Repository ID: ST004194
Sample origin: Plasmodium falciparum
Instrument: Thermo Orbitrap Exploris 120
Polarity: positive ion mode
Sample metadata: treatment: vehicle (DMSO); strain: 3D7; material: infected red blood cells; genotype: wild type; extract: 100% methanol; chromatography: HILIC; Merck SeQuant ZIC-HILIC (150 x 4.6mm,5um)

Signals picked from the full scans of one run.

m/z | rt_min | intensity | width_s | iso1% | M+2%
676.228 | 6.20 | 1.0e6 | 5 | - | -
582.495 | 6.20 | 9.7e5 | 10 | - | -
468.345 | 6.20 | 9.2e5 | 3 | - | -
442.327 | 6.20 | 8.6e5 | 4 | - | -
369.238 | 6.20 | 7.7e5 | 7 | - | -
169.879 | 6.20 | 7.2e5 | 4 | - | -
656.323 | 6.20 | 7.1e5 | 5 | - | -
630.445 | 6.20 | 7.1e5 | 5 | - | -
695.550 | 6.20 | 6.3e5 | 5 | - | -
632.201 | 6.20 | 6.3e5 | 6 | - | -
304.300 | 6.22 | 2.1e6 | 16 | - | -
680.013 | 6.22 | 2.0e6 | 5 | - | -
469.338 | 6.22 | 1.9e6 | 5 | - | -
710.556 | 6.22 | 1.4e6 | 5 | 41 | -
81.017 | 6.22 | 1.4e6 | 4 | - | -
203.085 | 6.22 | 1.3e6 | 7 | - | -
340.394 | 6.22 | 1.2e6 | 7 | - | -
676.328 | 6.22 | 1.0e6 | 7 | - | -
717.468 | 6.22 | 1.0e6 | 7 | - | -
695.507 | 6.22 | 9.8e5 | 6 | - | -
485.334 | 6.22 | 9.5e5 | 5 | - | -
566.428 | 6.22 | 7.8e5 | 6 | - | -
442.266 | 6.23 | 2.2e6 | 4 | - | -
598.418 | 6.23 | 2.1e6 | 4 | - | -
412.797 | 6.23 | 1.9e6 | 3 | 30 | -
97.040 | 6.23 | 1.8e6 | 4 | - | -
489.271 | 6.23 | 1.6e6 | 3 | - | -
229.155 | 6.23 | 1.4e6 | 13 | - | -
246.170 | 6.23 | 1.2e6 | 4 | - | -
125.071 | 6.23 | 1.2e6 | 3 | - | -
811.848 | 6.23 | 1.1e6 | 7 | - | -
334.174 | 6.23 | 1.1e6 | 5 | - | -
228.123 | 6.23 | 9.5e5 | 3 | - | -
356.327 | 6.23 | 9.2e5 | 18 | - | -
163.042 | 6.23 | 8.7e5 | 5 | - | -
382.272 | 6.23 | 6.1e5 | 4 | - | -
276.728 | 6.23 | 4.2e5 | 7 | - | -
419.214 | 6.23 | 3.8e5 | 5 | - | -
299.081 | 6.25 | 1.5e6 | 5 | - | -
178.144 | 6.25 | 1.2e6 | 6 | - | -
